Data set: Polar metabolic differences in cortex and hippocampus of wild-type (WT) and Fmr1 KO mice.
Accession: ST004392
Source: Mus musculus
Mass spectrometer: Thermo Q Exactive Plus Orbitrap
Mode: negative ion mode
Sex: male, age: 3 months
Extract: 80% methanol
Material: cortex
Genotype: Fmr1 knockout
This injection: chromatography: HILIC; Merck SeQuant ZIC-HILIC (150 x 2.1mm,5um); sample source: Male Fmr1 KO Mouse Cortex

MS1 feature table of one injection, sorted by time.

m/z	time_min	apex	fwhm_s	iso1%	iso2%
74.989	5.50	4.3e4	9	-	-
371.047	5.50	3.6e4	34	-	-
366.963	5.50	3.5e4	22	-	-
166.050	5.50	3.2e4	10	-	-
492.171	5.51	4.0e4	13	25	-
90.008	5.53	2.5e5	70	-	-
131.035	5.53	2.4e5	6	-	-
121.051	5.53	2.0e5	4	-	-
171.066	5.53	1.7e5	4	-	-
118.040	5.53	1.4e5	4	-	-
261.079	5.53	1.1e5	18	18	-
163.061	5.53	1.1e5	13	-	-
82.040	5.53	6.9e4	9	-	-
172.061	5.53	6.6e4	11	-	-
225.088	5.53	5.9e4	4	-	-
126.030	5.53	4.7e4	9	-	-
221.154	5.53	4.7e4	13	-	-
228.088	5.53	4.5e4	3	-	-
113.034	5.53	4.4e4	6	-	-
161.008	5.53	4.2e4	9	-	-
86.023	5.53	4.0e4	20	-	-
161.045	5.53	3.8e4	10	-	-
329.048	5.53	3.4e4	14	-	-
233.083	5.53	1.4e5	13	-	-
461.079	5.53	1.1e5	13	-	-
101.023	5.55	1.1e5	34	-	-
173.117	5.55	3.6e4	16	-	-
246.067	5.55	3.3e4	11	-	-
708.684	5.57	8.0e4	24	72	-
213.185	5.57	6.4e4	169	-	-
760.253	5.57	6.1e4	10	-	-
604.035	5.57	4.2e4	4	54	-
192.033	5.57	4.1e4	11	-	-
235.039	5.58	2.5e5	19	-	-
132.056	5.60	2.8e5	9	-	-
83.024	5.60	2.4e5	10	-	-
82.028	5.60	1.4e5	56	-	-
247.063	5.60	1.1e5	13	-	-
148.051	5.60	1.1e5	9	-	-
130.040	5.60	9.0e4	4	-	-
470.189	5.60	9.0e4	16	-	-
305.029	5.60	8.0e4	33	-	-
186.078	5.60	8.0e4	4	-	-
281.089	5.60	7.8e4	17	-	-
150.066	5.60	7.4e4	9	-	-
307.105	5.60	6.9e4	17	-	-
267.122	5.60	4.5e4	13	-	-
202.108	5.60	4.3e4	7	-	-
129.018	5.62	3.1e5	13	-	-
148.043	5.62	2.2e5	9	-	-
231.098	5.62	9.1e4	28	-	-
213.078	5.62	6.8e4	162	-	-
110.999	5.62	6.2e4	82	-	-
916.472	5.62	4.8e4	13	-	-
220.147	5.62	4.0e4	9	-	-
152.001	5.65	3.6e5	16	-	-
123.044	5.65	1.8e5	165	-	-
196.072	5.65	1.4e5	30	-	-
738.271	5.65	1.0e5	16	33	-
89.033	5.65	6.6e4	7	-	-
485.164	5.65	4.7e4	18	18	-
89.050	5.67	8.9e4	17	-	-
135.025	5.67	8.8e4	7	-	-
81.044	5.67	7.4e4	10	-	-
916.973	5.67	3.5e4	11	-	-
201.051	5.67	3.5e4	9	-	-
306.058	5.67	3.5e4	20	-	-
120.055	5.69	7.5e4	10	-	-
149.046	5.69	7.1e4	6	-	-
123.055	5.69	6.6e4	10	-	-
307.053	5.69	3.8e4	20	-	-
151.039	5.69	3.8e4	23	-	-
129.037	5.72	3.4e5	17	-	-
89.032	5.72	1.0e5	9	-	-
112.984	5.72	7.2e4	145	-	-
804.239	5.72	6.6e4	19	-	-
266.090	5.72	4.7e4	20	-	-
220.178	5.72	4.6e4	23	-	-
173.092	5.72	3.6e4	19	-	-
323.031	5.72	3.2e4	33	-	-
287.125	5.72	6.1e4	20	-	-
129.018	5.74	3.7e5	7	-	-
322.114	5.74	2.5e5	23	-	-
176.055	5.74	8.8e4	23	-	-
237.092	5.74	8.0e4	19	-	-
171.013	5.74	7.5e4	19	-	-
709.018	5.74	5.4e4	6	-	-
247.093	5.74	3.6e4	14	-	-
425.112	5.75	4.7e4	27	-	-
478.161	5.76	1.6e5	29	-	-
542.144	5.76	1.4e5	23	-	-
590.195	5.76	7.6e4	21	28	-
185.154	5.76	6.7e4	161	-	-
164.115	5.76	4.3e4	46	-	-
201.113	5.76	3.6e4	10	-	-
186.114	5.76	3.5e4	26	-	-
182.048	5.79	7.8e4	24	-	-
170.020	5.79	6.2e4	20	-	-
93.016	5.79	4.8e4	91	-	-
195.044	5.79	3.9e4	20	-	-
323.118	5.79	3.8e4	19	-	-
144.110	5.79	3.7e4	29	-	-
113.034	5.79	3.4e4	13	-	-
357.089	5.79	2.5e5	38	15	-
544.144	5.79	1.4e5	23	17	-
267.106	5.79	5.7e4	10	-	-
396.116	5.81	2.6e5	20	-	-
129.091	5.81	2.0e5	191	-	-
803.237	5.81	1.7e5	19	-	-
308.081	5.81	1.4e5	23	13	-
825.219	5.81	1.1e5	24	52	-
267.033	5.81	6.0e4	10	-	-
267.046	5.81	5.9e4	20	-	-
351.056	5.81	5.3e4	10	-	-
268.061	5.81	4.9e4	16	-	-
192.022	5.81	3.2e4	29	-	-
293.070	5.82	6.1e4	21	-	-
266.935	5.82	5.0e4	21	-	-
558.140	5.84	2.1e5	25	19	-
136.027	5.84	1.9e5	21	-	-
150.038	5.84	4.9e4	14	-	-
841.187	5.84	3.3e4	7	-	-
267.214	5.84	7.4e4	14	-	-
479.165	5.84	3.2e4	31	-	-
129.037	5.86	3.5e5	9	-	-
143.107	5.86	3.0e5	254	-	-
247.045	5.86	9.1e4	17	-	-
135.036	5.86	8.8e4	11	-	-
267.050	5.86	8.0e4	18	-	-
365.050	5.86	7.4e4	21	-	-
397.120	5.86	5.2e4	21	-	-
319.097	5.86	4.9e4	29	-	-
280.086	5.86	4.7e4	26	-	-
267.101	5.86	4.1e4	6	-	-
244.094	5.86	4.0e4	25	-	-
149.060	5.86	3.9e4	11	-	-
107.035	5.88	2.8e5	10	-	-
83.024	5.88	1.6e5	10	-	-
573.110	5.88	1.3e5	27	-	-
145.051	5.88	1.2e5	9	-	-
847.200	5.88	1.0e5	29	32	-
105.045	5.88	7.0e4	10	-	-
139.050	5.88	6.7e4	26	-	-
174.040	5.88	3.7e4	14	-	-
182.988	5.88	3.4e4	20	-	-
113.023	5.88	3.4e4	16	-	-
74.023	5.91	1.5e5	66	-	-
414.127	5.91	7.0e4	13	-	-
236.005	5.91	6.9e4	8	-	-
352.051	5.91	4.4e4	19	-	-
302.000	5.91	4.0e4	27	-	-
302.052	5.91	8.2e4	11	-	-
253.050	5.93	3.8e5	17	10	5
125.071	5.93	6.7e4	23	-	-
418.098	5.93	6.0e4	34	-	-
406.902	5.93	4.4e4	23	-	-
709.019	5.93	4.1e4	19	-	-
124.050	5.93	3.7e4	7	-	-
124.039	5.93	3.6e4	26	-	-
418.129	5.93	3.5e4	38	-	-
455.153	5.94	1.1e5	20	-	-
254.015	5.96	2.0e5	16	-	-
208.028	5.96	1.9e5	19	-	-
132.056	5.96	1.7e5	11	-	-
78.958	5.96	1.3e5	7	-	-
116.049	5.96	1.0e5	17	-	-
305.081	5.96	6.7e4	30	21	-
130.050	5.96	6.4e4	22	-	-
220.028	5.96	5.5e4	17	-	-
88.996	5.96	4.7e4	36	-	-
283.068	5.96	4.6e4	14	-	-
137.060	5.96	4.0e4	128	-	-
142.065	5.96	3.8e4	16	-	-
161.045	5.96	3.7e4	14	-	-
294.993	5.96	6.6e4	36	-	-
445.115	5.96	6.1e4	17	-	-
404.121	5.96	3.4e4	13	-	-
453.103	5.98	3.2e5	10	18	-
145.061	5.98	1.3e5	22	-	-
449.025	5.98	9.4e4	13	20	-
228.087	5.98	7.4e4	29	-	-
113.034	5.98	3.6e4	52	-	-
142.998	6.00	2.2e5	22	-	-
320.062	6.00	1.1e5	19	-	-
169.061	6.00	8.3e4	20	-	-
264.088	6.00	7.3e4	22	-	-
477.135	6.00	5.7e4	13	18	-
579.119	6.00	5.0e4	14	29	-
182.012	6.00	4.2e4	17	-	-
159.076	6.00	3.7e4	24	-	-
493.146	6.01	7.0e4	11	28	-
379.100	6.01	5.1e4	12	-	-
144.029	6.03	2.2e5	10	-	-
110.984	6.03	8.2e4	7	-	-
475.085	6.03	7.8e4	12	21	-
143.082	6.03	4.5e4	20	-	-
225.064	6.03	7.5e4	14	18	-
121.028	6.05	2.9e5	7	-	-
127.050	6.05	1.2e5	20	-	-
192.033	6.05	9.2e4	20	-	-
189.087	6.05	5.8e4	38	-	-
175.115	6.05	4.9e4	32	-	-
336.057	6.05	4.2e4	14	-	-
329.048	6.05	4.0e4	13	-	-
154.050	6.05	3.6e4	20	-	-
292.167	6.05	3.6e4	24	-	-
98.023	6.08	1.4e5	33	-	-
155.082	6.08	9.7e4	19	-	-
393.072	6.08	6.8e4	14	-	-
200.075	6.08	4.6e4	26	-	-
351.050	6.08	3.9e4	13	-	-
113.060	6.08	3.3e4	10	-	-
532.142	6.08	3.9e4	11	-	-
230.103	6.10	2.0e5	27	-	-
126.018	6.10	1.5e5	19	-	-
143.045	6.10	1.3e5	26	-	-
136.039	6.10	1.2e5	17	-	-
96.976	6.10	8.0e4	50	-	-
84.044	6.10	5.6e4	16	-	-
358.987	6.10	5.5e4	31	-	-
185.012	6.10	5.2e4	20	-	-
436.965	6.10	4.5e4	30	-	-
175.024	6.10	4.4e4	20	-	-
199.015	6.10	4.1e4	17	-	-
243.146	6.10	3.6e4	16	-	-
74.023	6.12	2.2e5	23	-	-
338.073	6.12	1.8e5	14	-	-
203.067	6.12	1.8e5	27	-	-
415.054	6.12	5.6e4	13	-	-
104.034	6.12	5.1e4	22	-	-
123.901	6.12	3.8e4	79	-	-
199.133	6.12	3.7e4	45	-	-
186.114	6.12	3.6e4	68	-	-
217.052	6.12	3.5e4	17	-	-
223.008	6.13	4.2e4	21	-	-
115.075	6.15	2.9e5	158	-	-
116.034	6.15	2.3e5	17	-	-
168.049	6.15	4.0e4	86	-	-
109.039	6.17	2.9e5	22	-	-
132.056	6.17	1.3e5	6	-	-
124.985	6.17	1.3e5	7	-	-
83.024	6.17	1.1e5	17	-	-
89.020	6.17	9.3e4	13	-	-
145.051	6.17	8.3e4	10	-	-
105.045	6.17	5.7e4	17	-	-
294.027	6.17	4.4e4	13	-	-
176.001	6.17	3.4e4	13	-	-
78.958	6.20	2.1e5	7	-	-
110.035	6.20	1.5e5	9	-	-
247.063	6.20	9.5e4	12	-	-
81.044	6.20	4.5e4	30	-	-
124.981	6.20	4.0e4	10	-	-
103.998	6.20	3.6e4	49	-	-
304.053	6.20	3.4e4	23	-	-
135.044	6.20	3.3e4	27	-	-
124.994	6.22	1.6e5	7	-	-
264.060	6.22	1.3e5	23	11	-
126.904	6.22	1.2e5	22	-	-
406.112	6.22	6.7e4	29	-	-
137.035	6.22	5.7e4	22	-	-
393.033	6.22	4.9e4	20	-	-
396.110	6.22	3.4e4	23	-	-
207.003	6.24	1.2e5	25	-	-
91.029	6.24	1.1e5	19	-	-
121.050	6.24	5.4e4	12	-	-
708.349	6.24	4.8e4	10	-	-
293.115	6.24	4.2e4	20	-	-
107.024	6.24	4.1e4	7	-	-
243.075	6.24	3.8e4	19	-	-
147.067	6.24	3.7e4	10	-	-
116.070	6.27	2.6e5	6	-	-
333.003	6.27	1.8e5	16	8	-
190.043	6.27	1.4e5	25	-	-
148.062	6.27	9.7e4	22	-	-
96.976	6.27	7.8e4	6	-	-
152.046	6.27	5.6e4	17	-	-
306.943	6.27	4.8e4	12	-	-
81.952	6.27	4.3e4	19	-	-
390.059	6.27	3.8e4	14	-	-
241.181	6.27	3.7e4	58	-	-
187.061	6.27	3.5e4	9	-	-
78.958	6.29	2.4e5	9	-	-
350.109	6.29	1.8e5	34	-	-
123.044	6.29	1.4e5	7	-	-
348.097	6.29	1.3e5	18	-	-
476.108	6.29	1.3e5	13	18	-
89.020	6.29	1.1e5	12	-	-
174.016	6.29	4.0e4	23	-	-
315.039	6.29	4.0e4	13	-	-
450.090	6.29	3.7e4	14	-	-
202.968	6.29	3.6e4	23	-	-
336.080	6.30	6.0e4	17	-	-
110.984	6.32	1.4e5	17	-	-
375.033	6.32	6.9e4	20	-	-
89.027	6.32	4.5e4	6	-	-
315.003	6.32	2.2e5	16	14	-
318.022	6.32	4.0e4	16	-	-
125.990	6.34	2.4e5	22	-	-
125.035	6.34	6.3e4	19	-	-
288.946	6.34	4.8e4	12	-	-
286.189	6.34	4.6e4	23	-	-
288.996	6.34	3.8e4	20	-	-
346.081	6.34	1.4e5	20	-	-
107.035	6.36	3.3e5	6	-	-
121.028	6.36	2.6e5	6	-	-
131.035	6.36	1.2e5	6	-	-
130.040	6.36	1.2e5	6	-	-
120.056	6.36	1.0e5	17	-	-
157.051	6.36	9.9e4	16	-	-
146.972	6.36	7.7e4	16	-	-
96.976	6.36	7.7e4	7	-	-
121.050	6.36	7.5e4	4	-	-
148.051	6.36	7.2e4	17	-	-
134.035	6.36	7.1e4	6	-	-
298.957	6.36	5.8e4	22	-	-
144.957	6.36	5.4e4	19	-	-
133.051	6.36	5.4e4	16	-	-
274.968	6.36	4.9e4	13	-	-
150.066	6.36	4.6e4	10	-	-
108.975	6.36	3.5e4	19	-	-
223.101	6.36	3.5e4	26	-	-
124.980	6.36	3.4e4	9	-	-
124.995	6.39	1.8e5	14	-	-
369.061	6.39	1.7e5	13	-	-
124.986	6.39	1.5e5	10	-	-
376.934	6.39	1.0e5	22	-	-
125.005	6.39	7.6e4	6	-	-
429.092	6.39	6.7e4	16	-	-
113.023	6.39	4.4e4	26	-	-
125.002	6.39	4.2e4	10	-	-
408.128	6.39	4.0e4	23	-	-
222.098	6.41	3.6e5	28	-	-
146.081	6.41	2.2e5	16	-	-
158.045	6.41	4.3e4	27	-	-
124.999	6.41	3.9e4	9	-	-
87.007	6.44	1.5e5	29	-	-
251.067	6.44	1.1e5	16	13	-
359.039	6.44	4.3e4	31	-	-
124.945	6.44	3.9e4	9	-	-
223.028	6.44	4.3e4	18	-	-
277.025	6.46	2.1e5	10	9	-
359.077	6.46	1.0e5	14	-	-
258.182	6.46	8.6e4	20	-	-
299.007	6.46	3.5e4	13	-	-
155.045	6.48	3.0e5	30	-	-
785.155	6.48	9.1e4	33	-	-
100.984	6.48	3.6e4	87	-	-
153.029	6.51	2.1e5	19	-	-
152.022	6.51	1.1e5	7	-	-
258.921	6.51	5.9e4	79	-	-
155.107	6.51	4.2e4	63	-	-
126.091	6.51	3.4e4	22	-	-
392.073	6.51	3.2e4	26	-	-
250.072	6.51	7.9e4	16	-	-
88.039	6.53	2.4e5	35	-	-
75.007	6.53	1.4e5	25	-	-
244.065	6.53	1.4e5	15	15	-
190.071	6.53	9.7e4	16	-	-
273.109	6.53	5.4e4	21	-	-
151.018	6.53	5.0e4	13	-	-
194.939	6.53	4.4e4	30	-	-
806.133	6.53	3.3e4	17	-	-
265.044	6.54	4.9e4	16	-	-
784.151	6.56	3.0e5	30	-	-
114.055	6.56	2.5e5	7	-	-
455.098	6.56	1.4e5	30	-	-
233.078	6.56	1.1e5	16	-	-
391.572	6.56	9.9e4	26	14	-
195.044	6.56	8.8e4	17	-	-
198.954	6.56	6.9e4	113	-	-
100.039	6.56	4.9e4	81	-	-
417.078	6.56	3.9e4	7	-	-
96.008	6.56	3.6e4	23	-	-
166.065	6.56	3.3e4	85	-	-
147.029	6.58	2.1e5	16	-	-
161.008	6.58	7.8e4	40	-	-
128.071	6.58	7.3e4	20	-	-
256.059	6.58	6.6e4	29	-	-
121.051	6.58	5.4e4	13	-	-
118.040	6.58	5.2e4	9	-	-
194.905	6.58	4.1e4	12	-	-
74.992	6.58	3.8e4	39	-	-
105.045	6.58	3.8e4	16	-	-
133.991	6.58	3.2e4	32	-	-
360.088	6.59	4.7e4	22	-	-
159.029	6.61	2.8e5	19	9	-
107.035	6.61	1.8e5	16	-	-
152.995	6.61	9.3e4	38	-	-
157.051	6.61	6.9e4	10	-	-
134.035	6.61	4.2e4	17	-	-
228.000	6.61	3.4e4	7	-	-
108.019	6.63	2.3e5	13	-	-
152.022	6.63	1.7e5	16	-	-
325.042	6.63	1.2e5	13	-	-
219.098	6.63	7.9e4	33	-	-
213.000	6.63	7.4e4	16	-	-
140.071	6.63	6.4e4	62	-	-
114.018	6.63	4.3e4	35	-	-
140.985	6.63	3.5e4	10	-	-
308.099	6.63	5.9e4	27	12	-
